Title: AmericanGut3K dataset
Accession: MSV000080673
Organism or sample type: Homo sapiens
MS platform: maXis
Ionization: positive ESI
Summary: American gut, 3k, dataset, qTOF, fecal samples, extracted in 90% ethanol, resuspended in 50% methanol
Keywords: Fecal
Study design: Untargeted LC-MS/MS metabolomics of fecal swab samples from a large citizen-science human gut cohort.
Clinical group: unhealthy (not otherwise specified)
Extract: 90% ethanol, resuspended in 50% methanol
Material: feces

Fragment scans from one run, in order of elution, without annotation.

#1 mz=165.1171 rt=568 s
|| m/z || I ||
|| 124.0888 || 100 ||
|| 165.1138 || 83 ||
|| 148.0871 || 18 ||
|| 125.0772 || 15 ||
|| 79.0547 || 6 ||
|| 84.0505 || 6 ||
|| 137.0825 || 5 ||
|| 148.0404 || 5 ||
|| 136.0948 || 3 ||
|| 149.0834 || 3 ||
|| 135.1033 || 3 ||

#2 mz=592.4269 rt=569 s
|| m/z || I ||
|| 227.2027 || 100 ||
|| 310.3047 || 82 ||
|| 589.3818 || 70 ||
|| 590.3940 || 61 ||
|| 283.2640 || 59 ||
|| 255.2366 || 45 ||
|| 589.5536 || 41 ||
|| 327.3454 || 40 ||
|| 590.5176 || 40 ||
|| 275.1201 || 36 ||
|| 85.0955 || 36 ||
|| 284.2675 || 30 ||
|| 171.1510 || 29 ||
|| 590.7316 || 29 ||
|| 329.1750 || 28 ||
|| 429.2642 || 28 ||
|| 137.1343 || 26 ||
|| 255.2587 || 26 ||
|| 583.4078 || 25 ||
|| 435.3594 || 24 ||
|| 490.2811 || 22 ||
|| 570.5078 || 22 ||

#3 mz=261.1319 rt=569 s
|| m/z || I ||
|| 261.1315 || 100 ||
|| 90.9795 || 11 ||
|| 198.1516 || 5 ||
|| 175.0660 || 4 ||
|| 192.1033 || 4 ||
|| 189.1008 || 3 ||
|| 190.8958 || 3 ||
|| 179.0935 || 3 ||

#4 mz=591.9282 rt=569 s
|| m/z || I ||
|| 588.5469 || 100 ||
|| 283.2635 || 86 ||
|| 227.2016 || 85 ||
|| 589.4237 || 71 ||
|| 591.9227 || 63 ||
|| 310.3120 || 50 ||
|| 284.2685 || 41 ||
|| 589.9236 || 38 ||
|| 231.9707 || 37 ||
|| 482.7930 || 37 ||
|| 353.2571 || 36 ||
|| 588.4057 || 35 ||
|| 126.0694 || 32 ||
|| 409.8775 || 32 ||
|| 154.0969 || 31 ||
|| 335.2505 || 31 ||
|| 262.9311 || 30 ||
|| 291.1950 || 28 ||
|| 287.2029 || 27 ||
|| 565.8337 || 27 ||
|| 264.1863 || 26 ||
|| 98.9827 || 25 ||
|| 299.1983 || 25 ||
|| 322.2912 || 25 ||
|| 354.8060 || 25 ||
|| 425.2188 || 25 ||
|| 471.3026 || 25 ||
|| 280.1245 || 24 ||
|| 535.3115 || 24 ||
|| 579.2386 || 24 ||
|| 137.1355 || 23 ||
|| 574.5018 || 23 ||
|| 103.0765 || 22 ||
|| 209.1855 || 22 ||
|| 309.1884 || 22 ||

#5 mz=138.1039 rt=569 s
|| m/z || I ||
|| 138.1019 || 100 ||
|| 121.0788 || 5 ||
|| 98.0616 || 5 ||

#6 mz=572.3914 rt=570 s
|| m/z || I ||
|| 572.3900 || 100 ||
|| 227.2035 || 14 ||
|| 569.3323 || 12 ||
|| 244.1647 || 11 ||
|| 316.2963 || 10 ||
|| 137.1304 || 9 ||
|| 236.9983 || 9 ||
|| 284.2682 || 8 ||
|| 95.0853 || 8 ||
|| 354.9950 || 8 ||
|| 570.3138 || 8 ||
|| 107.9645 || 7 ||
|| 375.3935 || 7 ||
|| 569.4778 || 7 ||
|| 401.8713 || 6 ||
|| 569.9017 || 6 ||
|| 276.9312 || 6 ||
|| 336.1835 || 6 ||
|| 458.8763 || 6 ||
|| 479.3273 || 6 ||
|| 458.5396 || 5 ||
|| 464.9668 || 5 ||
|| 551.5410 || 5 ||
|| 553.4244 || 5 ||
|| 557.8663 || 5 ||
|| 160.0854 || 5 ||
|| 301.7931 || 5 ||
|| 467.6996 || 5 ||
|| 133.0864 || 5 ||

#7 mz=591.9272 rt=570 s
|| m/z || I ||
|| 591.9305 || 100 ||
|| 283.2626 || 67 ||
|| 589.4028 || 63 ||
|| 590.4222 || 45 ||
|| 311.3211 || 37 ||
|| 279.1866 || 36 ||
|| 99.1137 || 30 ||
|| 589.5502 || 29 ||
|| 589.3138 || 27 ||
|| 352.2640 || 26 ||
|| 545.4900 || 25 ||
|| 92.0956 || 22 ||
|| 227.2011 || 22 ||
|| 590.3910 || 22 ||
|| 590.0587 || 21 ||
|| 588.9089 || 20 ||
|| 282.8119 || 20 ||
|| 543.3524 || 20 ||
|| 332.1832 || 18 ||
|| 588.3784 || 18 ||
|| 588.5607 || 18 ||
|| 173.1225 || 18 ||
|| 228.2073 || 18 ||
|| 327.3363 || 18 ||
|| 426.9887 || 17 ||
|| 466.7614 || 17 ||
|| 549.2892 || 17 ||
|| 183.1695 || 16 ||
|| 583.4097 || 16 ||
|| 589.4818 || 16 ||
|| 589.7298 || 16 ||

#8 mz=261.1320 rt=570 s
|| m/z || I ||
|| 261.1298 || 100 ||
|| 176.1165 || 6 ||
|| 218.0550 || 6 ||
|| 188.0720 || 5 ||
|| 243.1225 || 4 ||

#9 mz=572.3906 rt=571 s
|| m/z || I ||
|| 572.3920 || 100 ||
|| 233.0257 || 5 ||
|| 303.7431 || 5 ||
|| 283.2750 || 4 ||
|| 529.3542 || 4 ||
|| 134.0897 || 3 ||
|| 569.5717 || 3 ||
|| 227.1986 || 3 ||
|| 569.3098 || 3 ||
|| 569.7407 || 3 ||
|| 570.4468 || 3 ||
|| 148.0125 || 3 ||
|| 284.2529 || 3 ||
|| 371.2192 || 3 ||
|| 176.0591 || 3 ||
|| 291.2194 || 3 ||
|| 455.1410 || 3 ||
|| 430.2833 || 3 ||
|| 569.8674 || 3 ||
|| 256.2351 || 3 ||
|| 570.4176 || 3 ||
|| 147.0173 || 2 ||
|| 567.4495 || 2 ||
|| 569.4841 || 2 ||
|| 244.2035 || 2 ||
|| 454.3421 || 2 ||
|| 570.5317 || 2 ||
|| 80.9476 || 2 ||
|| 377.2198 || 2 ||

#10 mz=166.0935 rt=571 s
|| m/z || I ||
|| 124.0879 || 100 ||
|| 125.0876 || 10 ||
|| 84.0493 || 9 ||
|| 148.0867 || 5 ||
|| 85.0420 || 4 ||
|| 149.0828 || 3 ||
|| 109.0794 || 3 ||
|| 125.1097 || 2 ||

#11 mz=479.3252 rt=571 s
|| m/z || I ||
|| 479.3260 || 100 ||
|| 98.9847 || 38 ||
|| 124.9377 || 14 ||
|| 311.1286 || 11 ||
|| 435.3521 || 9 ||
|| 190.0248 || 8 ||
|| 436.3684 || 7 ||
|| 417.0059 || 6 ||
|| 474.4298 || 6 ||
|| 99.9902 || 6 ||
|| 242.0694 || 6 ||
|| 282.2663 || 6 ||
|| 182.8918 || 5 ||
|| 209.2212 || 5 ||
|| 348.0089 || 5 ||
|| 265.1800 || 5 ||
|| 283.1795 || 5 ||
|| 460.7857 || 5 ||
|| 137.0577 || 5 ||
|| 256.2543 || 5 ||
|| 314.1380 || 5 ||
|| 267.1725 || 5 ||
|| 336.9915 || 5 ||
|| 419.2449 || 5 ||
|| 104.0011 || 4 ||
|| 283.2687 || 4 ||
|| 312.0432 || 4 ||
|| 148.9410 || 4 ||
|| 232.1637 || 4 ||
|| 477.4191 || 4 ||

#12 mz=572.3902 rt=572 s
|| m/z || I ||
|| 572.3921 || 100 ||
|| 190.0219 || 9 ||
|| 227.2034 || 9 ||
|| 570.7171 || 9 ||
|| 283.2632 || 8 ||
|| 244.1742 || 7 ||
|| 570.3997 || 7 ||
|| 389.9016 || 6 ||
|| 139.1051 || 6 ||
|| 331.2113 || 6 ||
|| 563.3396 || 6 ||
|| 569.3966 || 5 ||
|| 101.0703 || 5 ||
|| 80.9490 || 5 ||
|| 174.9972 || 5 ||
|| 311.3020 || 5 ||
|| 89.0615 || 4 ||
|| 212.9009 || 4 ||
|| 145.0895 || 4 ||
|| 198.1072 || 4 ||
|| 557.5195 || 4 ||
|| 569.9281 || 4 ||
|| 87.9795 || 3 ||
|| 256.1722 || 3 ||
|| 339.2088 || 3 ||
|| 384.2308 || 3 ||
|| 179.1315 || 3 ||
|| 233.0760 || 3 ||
|| 267.1728 || 3 ||
|| 553.4189 || 3 ||
|| 554.4738 || 3 ||

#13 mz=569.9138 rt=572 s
|| m/z || I ||
|| 311.3189 || 100 ||
|| 283.2565 || 91 ||
|| 310.3021 || 62 ||
|| 133.0829 || 56 ||
|| 284.2680 || 56 ||
|| 300.2864 || 53 ||
|| 282.2781 || 47 ||
|| 566.5527 || 44 ||
|| 567.4585 || 44 ||
|| 252.9786 || 42 ||
|| 177.1103 || 39 ||
|| 98.9872 || 37 ||
|| 302.8252 || 37 ||
|| 81.0729 || 35 ||
|| 150.1425 || 35 ||
|| 554.3966 || 35 ||
|| 567.3653 || 35 ||
|| 189.1539 || 34 ||
|| 545.3456 || 30 ||
|| 569.9073 || 30 ||
|| 140.0829 || 29 ||
|| 309.1264 || 29 ||
|| 550.5226 || 29 ||
|| 553.4447 || 29 ||
|| 386.1630 || 28 ||
|| 149.1335 || 27 ||
|| 283.0581 || 27 ||
|| 532.0070 || 27 ||
|| 183.1651 || 25 ||
|| 267.0006 || 25 ||
|| 217.1020 || 24 ||
|| 257.2373 || 24 ||
|| 398.2405 || 24 ||
|| 322.2760 || 23 ||
|| 184.8935 || 22 ||
|| 526.3320 || 22 ||

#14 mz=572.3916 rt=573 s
|| m/z || I ||
|| 572.3911 || 100 ||
|| 570.4646 || 8 ||
|| 570.4263 || 7 ||
|| 101.0693 || 6 ||
|| 227.1750 || 6 ||
|| 87.0451 || 6 ||
|| 570.8436 || 6 ||
|| 127.1485 || 6 ||
|| 89.0620 || 5 ||
|| 569.9150 || 5 ||
|| 219.2153 || 5 ||
|| 569.5002 || 5 ||
|| 570.6063 || 5 ||
|| 141.1027 || 5 ||
|| 463.4068 || 5 ||
|| 95.0847 || 4 ||
|| 569.2493 || 4 ||
|| 169.0355 || 4 ||
|| 569.4453 || 4 ||
|| 237.0621 || 4 ||
|| 80.9484 || 4 ||
|| 283.2723 || 4 ||
|| 183.1766 || 4 ||
|| 209.1329 || 4 ||
|| 569.3087 || 3 ||
|| 278.2481 || 3 ||
|| 534.5295 || 3 ||
|| 469.3147 || 3 ||
|| 542.1278 || 3 ||

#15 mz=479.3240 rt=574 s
|| m/z || I ||
|| 479.3253 || 100 ||
|| 98.9841 || 26 ||
|| 267.1679 || 19 ||
|| 241.0884 || 9 ||
|| 116.9949 || 8 ||
|| 311.1439 || 7 ||
|| 311.1094 || 7 ||
|| 133.0897 || 6 ||
|| 87.0470 || 6 ||
|| 97.1008 || 6 ||
|| 431.3670 || 6 ||
|| 273.1865 || 5 ||
|| 277.2126 || 5 ||
|| 477.3087 || 5 ||
|| 437.3338 || 5 ||
|| 221.1501 || 4 ||
|| 295.0441 || 4 ||

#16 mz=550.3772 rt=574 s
|| m/z || I ||
|| 550.3713 || 100 ||
|| 547.3389 || 36 ||
|| 255.2396 || 25 ||
|| 548.4586 || 25 ||
|| 210.9286 || 23 ||
|| 479.3134 || 23 ||
|| 233.1722 || 21 ||
|| 221.0229 || 18 ||
|| 238.0907 || 18 ||
|| 114.0692 || 18 ||
|| 309.1303 || 17 ||
|| 312.2606 || 17 ||
|| 148.9962 || 16 ||
|| 87.0809 || 15 ||
|| 218.1676 || 15 ||
|| 151.1127 || 14 ||
|| 80.9533 || 14 ||
|| 429.2755 || 14 ||
|| 227.2001 || 13 ||
|| 244.8512 || 13 ||
|| 282.2754 || 13 ||
|| 359.1989 || 13 ||
|| 353.8072 || 12 ||
|| 531.4722 || 11 ||
|| 117.0887 || 11 ||
|| 232.0727 || 11 ||
|| 382.3562 || 11 ||
|| 548.3050 || 11 ||
|| 298.9753 || 10 ||
|| 479.3531 || 10 ||
|| 264.2738 || 9 ||
|| 388.2299 || 9 ||

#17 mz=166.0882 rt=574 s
|| m/z || I ||
|| 124.0878 || 100 ||
|| 148.0946 || 2 ||
|| 107.0609 || 2 ||
|| 84.0491 || 2 ||
|| 125.0828 || 2 ||

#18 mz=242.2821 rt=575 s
|| m/z || I ||
|| 242.2850 || 100 ||
|| 85.1035 || 10 ||
|| 213.0936 || 5 ||
|| 175.0721 || 4 ||
|| 202.1068 || 3 ||
|| 229.0172 || 3 ||

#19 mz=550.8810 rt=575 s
|| m/z || I ||
|| 550.8860 || 100 ||
|| 264.2733 || 31 ||
|| 480.3258 || 30 ||
|| 76.0415 || 25 ||
|| 289.2568 || 25 ||
|| 123.1227 || 25 ||
|| 323.7173 || 24 ||
|| 284.2734 || 22 ||
|| 529.2715 || 22 ||
|| 81.0735 || 21 ||
|| 175.0298 || 20 ||
|| 548.3599 || 20 ||
|| 111.0471 || 19 ||
|| 359.2584 || 19 ||
|| 255.2162 || 19 ||
|| 548.9034 || 19 ||
|| 324.3009 || 18 ||
|| 491.2900 || 18 ||
|| 285.0414 || 17 ||
|| 530.6219 || 17 ||
|| 548.3149 || 17 ||
|| 481.3264 || 16 ||
|| 298.3353 || 16 ||
|| 531.2745 || 16 ||
|| 536.5118 || 16 ||
|| 549.0501 || 16 ||
|| 479.3115 || 15 ||
|| 335.1639 || 14 ||
|| 381.0619 || 14 ||
|| 487.3589 || 14 ||
|| 541.8892 || 14 ||
|| 299.3587 || 13 ||
|| 547.6768 || 13 ||
|| 283.2661 || 13 ||
|| 547.3729 || 13 ||

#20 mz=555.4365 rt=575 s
|| m/z || I ||
|| 555.4333 || 100 ||
|| 553.2948 || 22 ||
|| 552.6409 || 17 ||
|| 553.3641 || 15 ||
|| 553.3347 || 11 ||
|| 553.4146 || 10 ||
|| 553.8607 || 10 ||
|| 227.2009 || 9 ||
|| 124.0914 || 9 ||
|| 371.1143 || 9 ||
|| 327.2119 || 8 ||
|| 206.1376 || 8 ||
|| 261.1766 || 7 ||
|| 448.9244 || 7 ||
|| 336.2493 || 7 ||
|| 435.3596 || 7 ||
|| 255.2324 || 7 ||
|| 117.0912 || 7 ||
|| 312.2485 || 7 ||
|| 509.5062 || 7 ||
|| 263.2346 || 6 ||
|| 552.3719 || 6 ||
|| 501.3125 || 6 ||
|| 553.2451 || 6 ||
|| 227.0360 || 5 ||
|| 345.0600 || 5 ||
|| 165.1647 || 5 ||
|| 170.0269 || 5 ||
|| 184.1082 || 5 ||
|| 224.0568 || 5 ||
|| 494.5593 || 5 ||
|| 518.4783 || 5 ||
|| 551.6227 || 5 ||
|| 495.5748 || 5 ||
|| 90.9795 || 4 ||
|| 168.0388 || 4 ||

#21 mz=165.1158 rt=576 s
|| m/z || I ||
|| 124.0876 || 100 ||
|| 165.1128 || 64 ||
|| 123.0902 || 14 ||
|| 83.0606 || 13 ||
|| 150.0662 || 12 ||
|| 149.0718 || 9 ||
|| 125.0855 || 6 ||
|| 84.0473 || 4 ||

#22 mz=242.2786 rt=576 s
|| m/z || I ||
|| 85.1034 || 100 ||
|| 113.1340 || 55 ||
|| 86.1060 || 49 ||
|| 166.1239 || 38 ||

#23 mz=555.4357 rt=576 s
|| m/z || I ||
|| 555.4393 || 100 ||
|| 553.3344 || 23 ||
|| 553.8408 || 15 ||
|| 552.3508 || 14 ||
|| 552.6371 || 12 ||
|| 124.0892 || 12 ||
|| 158.9653 || 12 ||
|| 510.3463 || 10 ||
|| 551.9726 || 9 ||
|| 139.0861 || 9 ||
|| 144.9294 || 8 ||
|| 157.0819 || 8 ||
|| 326.2638 || 8 ||
|| 133.0856 || 8 ||
|| 379.8023 || 8 ||
|| 553.0275 || 8 ||
|| 199.0583 || 8 ||
|| 360.7595 || 8 ||
|| 255.2364 || 7 ||
|| 311.2914 || 7 ||
|| 355.2135 || 7 ||
|| 553.2842 || 7 ||
|| 213.1643 || 6 ||
|| 223.0592 || 6 ||
|| 249.0346 || 6 ||
|| 329.2786 || 6 ||
|| 389.2224 || 6 ||
|| 223.1542 || 6 ||
|| 343.7784 || 6 ||
|| 553.2310 || 6 ||
|| 553.6032 || 6 ||
|| 168.0347 || 6 ||
|| 172.0760 || 6 ||
|| 312.2972 || 5 ||
|| 267.1001 || 5 ||
|| 356.2046 || 5 ||

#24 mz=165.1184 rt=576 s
|| m/z || I ||
|| 124.0881 || 100 ||
|| 148.0909 || 19 ||
|| 123.0957 || 14 ||
|| 125.0831 || 9 ||
|| 84.0485 || 8 ||
|| 148.8749 || 8 ||
|| 149.0913 || 7 ||
|| 107.0650 || 5 ||
|| 131.0196 || 5 ||

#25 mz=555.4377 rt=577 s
|| m/z || I ||
|| 555.4365 || 100 ||
|| 553.3449 || 11 ||
|| 553.2985 || 11 ||
|| 147.1187 || 9 ||
|| 87.0425 || 8 ||
|| 221.1151 || 7 ||
|| 216.9302 || 7 ||
|| 222.9054 || 7 ||
|| 343.1651 || 7 ||
|| 552.8848 || 7 ||
|| 390.9117 || 7 ||
|| 101.0717 || 7 ||
|| 293.0964 || 7 ||
|| 553.8510 || 6 ||
|| 330.2527 || 6 ||
|| 85.1010 || 5 ||
|| 117.0795 || 5 ||
|| 530.8466 || 5 ||
|| 218.9252 || 5 ||
|| 227.2036 || 5 ||
|| 493.0026 || 5 ||
|| 493.2343 || 5 ||
|| 552.5002 || 5 ||
|| 244.1645 || 5 ||
|| 364.8967 || 5 ||
|| 372.2403 || 5 ||
|| 224.1542 || 4 ||
|| 251.0104 || 4 ||
|| 388.9875 || 4 ||
|| 469.3770 || 4 ||
|| 523.0991 || 4 ||
|| 552.6289 || 4 ||
|| 264.2759 || 4 ||
|| 315.1330 || 4 ||
|| 415.2292 || 4 ||
|| 463.0762 || 4 ||

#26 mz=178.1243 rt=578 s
|| m/z || I ||
|| 178.1239 || 100 ||
|| 138.0778 || 8 ||
|| 149.1223 || 7 ||
|| 124.0952 || 7 ||
|| 133.0789 || 7 ||
|| 160.0526 || 7 ||
|| 176.2236 || 5 ||
|| 120.0565 || 4 ||

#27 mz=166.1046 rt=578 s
|| m/z || I ||
|| 124.0878 || 100 ||
|| 125.0725 || 9 ||
|| 83.0623 || 6 ||
|| 148.0847 || 5 ||
|| 84.0476 || 4 ||
|| 107.0572 || 3 ||
|| 151.0136 || 3 ||
|| 125.1117 || 3 ||

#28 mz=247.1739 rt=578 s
|| m/z || I ||
|| 124.0879 || 100 ||
|| 148.0833 || 11 ||
|| 165.1160 || 9 ||
|| 125.0901 || 8 ||
|| 133.0710 || 5 ||
|| 166.0857 || 5 ||
|| 206.1394 || 5 ||
|| 231.1440 || 5 ||
|| 149.1309 || 5 ||
|| 219.1213 || 4 ||
|| 189.1205 || 4 ||
|| 83.0638 || 4 ||
|| 229.1256 || 4 ||
|| 109.0284 || 3 ||
|| 107.9658 || 3 ||
|| 221.0889 || 3 ||

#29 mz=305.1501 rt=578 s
|| m/z || I ||
|| 212.2349 || 100 ||
|| 91.0592 || 97 ||
|| 303.1405 || 75 ||
|| 247.1000 || 53 ||
|| 168.0267 || 43 ||
|| 168.0447 || 43 ||
|| 190.0203 || 36 ||
|| 226.1548 || 36 ||
|| 109.0777 || 35 ||
|| 261.1291 || 35 ||
|| 258.0028 || 32 ||
|| 287.1006 || 26 ||
|| 151.9981 || 25 ||
|| 250.2372 || 25 ||
|| 283.0492 || 24 ||

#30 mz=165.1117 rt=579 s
|| m/z || I ||
|| 165.1124 || 100 ||
|| 124.0880 || 75 ||
|| 83.0628 || 19 ||
|| 84.0470 || 19 ||
|| 148.0851 || 15 ||
|| 123.0669 || 8 ||
|| 149.0766 || 7 ||
|| 125.0696 || 4 ||
|| 109.1021 || 4 ||
|| 122.9080 || 3 ||
